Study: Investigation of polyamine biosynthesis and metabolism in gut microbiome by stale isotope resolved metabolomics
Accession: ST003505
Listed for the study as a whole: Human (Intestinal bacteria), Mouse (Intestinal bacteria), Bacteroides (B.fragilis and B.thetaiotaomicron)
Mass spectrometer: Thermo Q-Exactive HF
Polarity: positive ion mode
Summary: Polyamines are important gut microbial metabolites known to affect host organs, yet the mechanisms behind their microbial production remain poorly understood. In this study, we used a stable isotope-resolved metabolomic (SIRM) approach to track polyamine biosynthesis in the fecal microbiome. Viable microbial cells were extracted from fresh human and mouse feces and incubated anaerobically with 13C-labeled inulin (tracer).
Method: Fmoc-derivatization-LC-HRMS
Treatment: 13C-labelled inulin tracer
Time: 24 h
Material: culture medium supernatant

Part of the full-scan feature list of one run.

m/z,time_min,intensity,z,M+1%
131.1623,0.67,2.6e6,1,4
84.9602,0.68,2.0e6,-,-
125.9863,0.68,1.8e6,-,-
143.9967,0.68,5.6e5,-,-
220.9342,0.69,2.2e6,-,-
356.9088,0.69,1.6e6,1,7
152.9469,0.69,5.8e5,-,-
131.1623,0.70,2.5e6,-,-
424.8960,0.70,1.8e6,1,9
492.8836,0.70,1.2e6,-,-
560.8708,0.70,1.0e6,-,-
628.8579,0.70,8.6e5,-,-
696.8448,0.70,8.0e5,-,-
764.8321,0.70,7.5e5,1,13
832.8199,0.70,6.0e5,1,24
157.0834,0.72,6.9e5,-,-
139.0728,0.72,5.7e5,-,-
113.0574,0.73,1.4e6,-,-
175.1091,0.73,8.0e5,1,17
161.0934,0.73,6.3e5,-,-
283.2239,0.73,2.1e6,-,-
236.0710,0.73,1.1e6,-,-
169.0833,0.73,5.9e5,-,-
165.0883,0.73,5.6e5,-,-
297.2395,0.74,2.7e6,-,-
167.1040,0.74,1.4e6,-,-
239.1976,0.74,5.4e5,-,-
635.3770,0.74,5.0e5,-,-
215.1250,0.74,8.0e5,-,-
669.8710,0.74,6.2e5,-,-
156.0709,0.74,5.8e5,-,-
141.0884,0.75,2.0e6,-,-
395.0790,0.75,9.2e5,-,-
941.8196,0.75,7.2e5,-,-
226.9605,0.76,1.2e6,-,-
839.3385,0.76,1.6e6,-,-
226.8615,0.77,5.3e5,-,-
241.0678,0.77,1.7e6,-,-
600.8812,0.77,1.2e6,1,9
174.9378,0.77,6.9e5,-,-
227.0435,0.77,6.7e5,-,-
193.1197,0.77,5.7e5,-,-
975.8145,0.78,1.9e6,-,-
805.3447,0.78,1.8e6,-,-
941.3190,0.78,1.5e6,-,-
78.0952,0.78,1.4e6,-,-
514.8743,0.78,4.9e5,-,-
805.8459,0.79,7.9e5,-,-
240.9664,0.79,7.0e5,-,-
91.9875,0.79,5.7e5,-,-
907.8270,0.79,2.6e6,-,-
568.8922,0.79,1.3e6,-,-
93.2034,0.79,1.1e6,-,-
91.9866,0.79,6.8e5,-,-
420.8844,0.79,5.3e5,-,-
873.3317,0.80,1.8e6,-,-
975.3129,0.80,1.3e6,-,-
446.8872,0.80,1.1e6,-,-
737.8582,0.80,8.9e5,-,-
364.9299,0.80,1.3e6,-,-
85.6493,0.80,1.2e6,-,-
378.8993,0.80,9.2e5,-,-
997.4739,0.80,7.6e5,-,-
488.8719,0.80,5.8e5,-,-
271.1662,0.80,4.8e5,-,-
771.3509,0.81,1.8e6,-,-
100.7575,0.81,6.5e5,-,-
976.8155,0.81,6.2e5,-,-
327.2500,0.81,5.1e5,-,-
193.1309,0.82,2.2e6,-,-
737.3576,0.82,1.8e6,-,-
907.3256,0.82,1.6e6,1,16
703.3635,0.82,1.4e6,-,-
669.3704,0.82,1.2e6,-,-
908.8282,0.82,9.1e5,-,-
273.1667,0.83,6.8e5,-,-
136.0616,0.83,2.0e6,-,-
952.1481,0.83,5.1e5,-,-
302.1438,0.84,2.0e6,-,-
413.2655,0.84,1.5e6,-,-
136.0731,0.84,1.0e6,-,-
237.1455,0.84,8.0e5,-,-
341.2655,0.84,6.1e5,-,-
298.2429,0.84,5.7e5,-,-
321.0430,0.84,2.0e6,-,-
150.1123,0.85,1.5e6,-,-
257.1003,0.86,2.6e6,1,13
365.1048,0.86,5.7e5,-,-
140.0680,0.86,4.8e5,-,-
214.1046,0.87,1.6e6,1,14
216.1203,0.87,1.6e6,-,-
185.1146,0.87,1.1e6,-,-
167.0925,0.87,2.1e6,1,9
137.1297,0.87,8.5e5,-,-
675.9012,0.87,6.9e5,-,-
132.0749,0.87,6.6e5,-,-
515.8909,0.87,5.2e5,-,-
135.1164,0.87,4.9e5,-,-
124.0393,0.88,1.6e6,-,-
192.1228,0.88,1.1e6,1,9
243.9412,0.88,1.1e6,-,-
216.9222,0.88,1.0e6,-,-
137.0649,0.88,9.7e5,-,-
132.1130,0.88,9.1e5,-,-
607.9142,0.88,8.3e5,-,-
539.9271,0.88,8.0e5,-,-
743.8886,0.88,6.1e5,-,-
447.9032,0.88,6.0e5,-,-
158.0436,0.88,5.0e5,-,-
267.9776,0.88,2.8e6,1,5
199.9903,0.88,1.7e6,-,-
335.9648,0.88,1.5e6,1,10
403.9522,0.88,1.2e6,1,8
471.9396,0.88,1.0e6,-,-
194.1384,0.88,9.7e5,-,-
189.0731,0.88,6.7e5,-,-
245.9957,0.88,6.5e5,-,-
196.9611,0.88,4.8e5,-,-
233.0627,0.89,2.7e6,1,8
128.0592,0.89,1.6e6,-,-
126.0525,0.89,1.5e6,1,10
297.9881,0.89,7.0e5,-,-
771.8835,0.89,4.9e5,-,-
162.0135,0.89,2.2e6,1,5
431.9471,0.89,1.9e6,1,9
499.9345,0.89,1.8e6,1,10
567.9217,0.89,1.1e6,-,-
139.0500,0.89,8.4e5,-,-
635.9089,0.89,8.3e5,-,-
703.8960,0.89,6.2e5,-,-
107.9670,0.89,5.8e5,-,-
363.9596,0.90,1.7e6,1,10
500.9684,0.91,1.1e6,1,11
568.9558,0.91,8.3e5,-,-
336.9988,0.91,5.1e5,-,-
81.0704,0.92,1.8e6,-,-
114.0915,0.92,1.7e6,-,-
432.9812,0.92,1.6e6,1,15
569.9899,0.92,1.0e6,1,15
502.0025,0.92,6.8e5,1,18
130.0659,0.92,6.7e5,-,-
637.9770,0.92,5.1e5,-,-
131.1623,0.92,2.9e6,-,-
156.0265,0.92,2.4e6,-,-
315.0169,0.92,2.3e6,1,10
452.0257,0.92,1.3e6,1,13
188.0540,0.92,1.1e6,-,-
121.0648,0.92,5.1e5,-,-
110.0602,0.93,8.3e5,-,-
85.0653,0.93,8.1e5,-,-
81.0704,0.93,2.0e6,-,-
135.1167,0.93,1.3e6,-,-
150.0773,0.94,8.4e5,-,-
140.0316,0.95,2.4e6,1,7
114.0915,0.95,1.9e6,-,-
136.0214,0.95,1.9e6,-,-
106.0775,0.95,6.9e5,-,-
137.0595,0.95,4.8e5,-,-
159.9915,0.95,9.2e5,-,-
160.0034,0.95,6.5e5,-,-
211.1186,0.95,6.3e5,-,-
589.0345,0.95,5.0e5,1,26
137.1323,0.96,8.0e5,-,-
110.0602,0.97,1.4e6,1,7
79.0218,0.97,6.3e5,-,-
168.0789,0.97,5.7e5,-,-
129.0658,0.97,1.6e6,1,7
106.0775,0.97,7.5e5,-,-
102.1280,0.98,1.8e6,1,7
844.0069,0.98,9.7e5,1,18
83.0860,0.98,7.3e5,-,-
128.0527,0.98,6.7e5,-,-
130.1226,0.98,6.0e5,-,-
656.0010,0.98,5.3e5,-,-
175.9718,0.99,1.3e6,-,-
706.9982,0.99,1.2e6,-,-
436.0323,0.99,7.4e5,-,-
159.9911,0.99,7.2e5,-,-
100.0396,0.99,1.5e6,1,6
129.1273,0.99,9.2e5,-,-
149.0447,0.99,6.8e5,-,-
199.0291,1.00,6.0e5,-,-
137.1072,1.00,5.5e5,-,-
97.0651,1.00,5.4e5,-,-
435.0188,1.00,2.4e6,-,-
131.1623,1.00,2.4e6,-,-
129.0658,1.00,1.8e6,-,-
299.0222,1.00,9.8e5,-,-
227.0240,1.00,7.6e5,-,-
149.0959,1.00,5.0e5,-,-
227.9823,1.01,6.3e5,-,-
232.9613,1.01,5.2e5,-,-
255.9772,1.01,4.8e5,-,-
204.0081,1.02,1.1e6,-,-
81.0704,1.03,2.2e6,-,-
158.1538,1.03,2.0e6,1,10
128.0721,1.03,1.1e6,-,-
127.0687,1.03,5.0e5,-,-
114.0915,1.03,2.0e6,-,-
709.0357,1.03,8.5e5,-,-
128.0527,1.04,1.4e6,-,-
116.0707,1.04,6.1e5,-,-
139.1116,1.04,1.7e6,-,-
115.1118,1.04,1.2e6,-,-
208.1176,1.05,2.2e6,1,9
845.0414,1.05,1.8e6,1,33
298.0100,1.05,1.8e6,1,17
127.0493,1.05,5.9e5,-,-
412.0332,1.05,1.8e6,-,-
210.9797,1.05,1.2e6,-,-
159.9915,1.06,7.1e5,-,-
530.0397,1.06,6.3e5,-,-
273.0293,1.07,2.9e6,1,9
394.1091,1.07,1.9e6,1,19
420.9807,1.07,1.6e6,1,18
236.1157,1.07,6.8e5,-,-
283.9721,1.08,1.5e6,1,8
392.0273,1.08,1.4e6,-,-
324.9985,1.08,1.1e6,1,16
97.1015,1.08,8.4e5,-,-
111.1170,1.08,6.3e5,-,-
159.9915,1.08,5.6e5,-,-
460.0148,1.08,5.5e5,-,-
105.0531,1.08,5.1e5,-,-
301.9826,1.08,2.2e6,1,12
370.0454,1.08,1.0e6,-,-
159.9924,1.08,5.5e5,-,-
155.0811,1.08,5.0e5,-,-
228.9902,1.08,5.0e5,-,-
206.1020,1.09,8.0e5,-,-
137.0595,1.09,6.2e5,-,-
137.0456,1.10,4.8e5,-,-
135.1167,1.11,1.7e6,-,-
121.1012,1.11,1.0e6,-,-
219.0794,1.11,8.9e5,-,-
123.0441,1.11,5.9e5,-,-
154.1224,1.11,5.4e5,-,-
268.1036,1.12,1.8e6,-,-
98.0604,1.12,8.5e5,-,-
130.0498,1.12,6.8e5,-,-
273.1203,1.12,6.6e5,-,-
344.0823,1.12,5.9e5,-,-
124.0757,1.12,5.2e5,-,-
195.0763,1.12,2.9e6,1,12
121.0648,1.12,2.7e6,1,9
143.0813,1.12,2.5e6,1,7
136.0214,1.12,2.2e6,-,-
371.0920,1.12,1.3e6,-,-
195.0060,1.12,1.2e6,-,-
189.1618,1.12,1.1e6,-,-
85.0653,1.12,1.0e6,-,-
151.0421,1.12,8.5e5,-,-
269.1065,1.12,8.4e5,-,-
237.1341,1.12,7.6e5,-,-
115.0503,1.12,7.3e5,-,-
481.0912,1.12,6.9e5,-,-
110.0602,1.12,6.9e5,-,-
136.0616,1.12,6.4e5,-,-
187.1551,1.12,6.2e5,-,-
186.1850,1.13,1.6e6,-,-
241.0613,1.13,1.5e6,-,-
102.1029,1.13,1.5e6,-,-
137.1072,1.13,1.2e6,-,-
118.0863,1.13,9.8e5,-,-
246.2059,1.13,9.2e5,1,15
132.1018,1.13,8.6e5,-,-
174.1487,1.13,8.3e5,-,-
165.1246,1.13,8.1e5,-,-
116.0707,1.13,7.4e5,-,-
167.0815,1.13,7.2e5,-,-
145.0428,1.13,6.8e5,-,-
165.0632,1.13,6.6e5,-,-
130.1226,1.13,6.4e5,-,-
86.0969,1.13,6.3e5,-,-
81.0704,1.13,2.3e6,-,-
160.1078,1.13,1.1e6,-,-
125.0709,1.13,1.0e6,-,-
120.0930,1.13,8.1e5,-,-
100.0760,1.13,7.3e5,-,-
153.1021,1.13,6.8e5,-,-
231.0835,1.13,6.8e5,-,-
252.0474,1.13,5.4e5,-,-
89.0714,1.13,4.9e5,-,-
251.1498,1.14,2.4e6,1,16
133.0317,1.14,1.3e6,1,13
140.0680,1.14,1.0e6,-,-
165.1021,1.14,6.6e5,-,-
373.0968,1.14,5.7e5,-,-
301.1292,1.14,5.2e5,-,-
114.0915,1.15,2.2e6,-,-
256.1763,1.15,1.7e6,1,14
122.0965,1.15,1.2e6,-,-
157.0970,1.15,6.8e5,-,-
248.1002,1.15,6.6e5,-,-
101.0236,1.15,3.0e6,-,-
173.0782,1.15,2.5e6,1,7
87.0445,1.15,2.0e6,-,-
141.0656,1.15,7.1e5,-,-
181.1333,1.15,5.8e5,-,-
151.1228,1.16,2.3e6,-,-
230.1747,1.16,6.3e5,-,-
281.0507,1.16,1.3e6,-,-
109.1013,1.16,6.6e5,-,-
243.1825,1.17,1.5e6,2,35
129.1274,1.17,9.4e5,-,-
138.0911,1.17,5.8e5,-,-
179.0788,1.17,1.1e6,-,-
271.2627,1.17,6.4e5,-,-
250.1280,1.18,1.5e6,1,12
217.0097,1.18,1.1e6,-,-
108.0422,1.18,7.4e5,-,-
485.3578,1.18,5.7e5,1,23
111.0554,1.18,5.1e5,-,-
153.0908,1.19,6.1e5,-,-
162.9975,1.19,1.1e6,-,-
149.0447,1.19,6.9e5,-,-
156.0540,1.19,5.2e5,-,-
531.2644,1.20,2.3e6,1,28
189.1119,1.20,1.5e6,1,11
171.1013,1.20,9.4e5,1,11
521.2146,1.20,7.1e5,1,30
90.0739,1.20,7.1e5,-,-
127.0753,1.20,5.1e5,-,-
244.1904,1.20,5.0e5,-,-
302.1956,1.20,7.5e5,1,23
81.0704,1.21,2.2e6,-,-
100.0396,1.21,1.6e6,-,-
100.0841,1.21,5.7e5,-,-
114.0915,1.21,2.3e6,-,-
135.1167,1.21,1.4e6,-,-
128.9507,1.21,1.3e6,-,-
104.0708,1.21,1.2e6,-,-
127.0502,1.23,1.7e6,1,9
130.1226,1.23,5.8e5,-,-
95.0859,1.23,6.9e5,-,-
173.1283,1.24,1.2e6,1,11
104.0708,1.24,1.8e6,1,4
115.0503,1.24,1.4e6,-,-
130.0079,1.24,9.0e5,-,-
81.0704,1.25,2.4e6,-,-
83.0860,1.25,8.4e5,-,-
107.0857,1.25,5.4e5,-,-
181.0969,1.25,2.6e6,-,-
167.0561,1.25,2.1e6,1,14
246.0984,1.25,5.8e5,-,-
292.1286,1.25,5.1e5,-,-
195.1098,1.25,4.8e5,-,-
201.1231,1.26,2.4e6,1,10
114.0915,1.27,2.3e6,-,-
116.0527,1.27,2.1e6,-,-
130.1226,1.27,5.4e5,-,-
189.0464,1.28,1.0e6,-,-
116.0165,1.28,6.6e5,-,-
187.1439,1.28,1.5e6,1,9
219.0795,1.28,1.3e6,1,9
201.1595,1.29,2.1e6,1,11
136.0214,1.29,2.1e6,-,-
91.0394,1.29,1.9e6,-,-
149.0540,1.29,1.8e6,1,13
171.0762,1.29,1.2e6,1,9
120.0559,1.29,7.1e5,-,-
147.0472,1.29,5.9e5,-,-
251.1022,1.29,1.2e6,1,14
167.0645,1.29,7.7e5,1,12
145.1221,1.29,5.3e5,-,-
130.1226,1.30,5.8e5,-,-
144.0476,1.30,5.1e5,-,-
187.1075,1.31,2.0e6,1,11
87.0445,1.31,1.6e6,-,-
135.1167,1.32,1.3e6,-,-
227.1021,1.32,6.1e5,-,-
81.0704,1.33,2.2e6,-,-
136.0214,1.33,1.9e6,-,-
143.1429,1.33,8.4e5,-,-
191.0788,1.35,9.0e5,1,9
215.1751,1.35,7.7e5,-,-
158.9639,1.35,6.3e5,-,-
130.1226,1.35,5.2e5,-,-
136.0214,1.36,1.9e6,-,-
101.0964,1.36,1.5e6,-,-
170.0941,1.36,5.3e5,-,-
233.0950,1.36,1.1e6,1,12
149.0447,1.36,6.7e5,-,-
265.1178,1.37,1.3e6,1,14
166.0861,1.37,6.6e5,1,6
81.0704,1.38,2.3e6,-,-
120.0808,1.38,6.1e5,-,-
107.0526,1.39,1.3e6,1,6
80.0500,1.39,1.3e6,-,-
214.0318,1.39,9.3e5,-,-
485.3578,1.39,5.5e5,1,32
114.0915,1.40,2.3e6,-,-
273.1317,1.40,2.6e6,1,13
130.1226,1.40,5.4e5,-,-
235.0685,1.40,5.3e5,1,16
300.0602,1.41,9.2e5,-,-
195.1225,1.41,1.5e6,1,10
101.0963,1.41,1.5e6,-,-
88.0761,1.41,1.1e6,-,-
213.0866,1.42,1.7e6,-,-
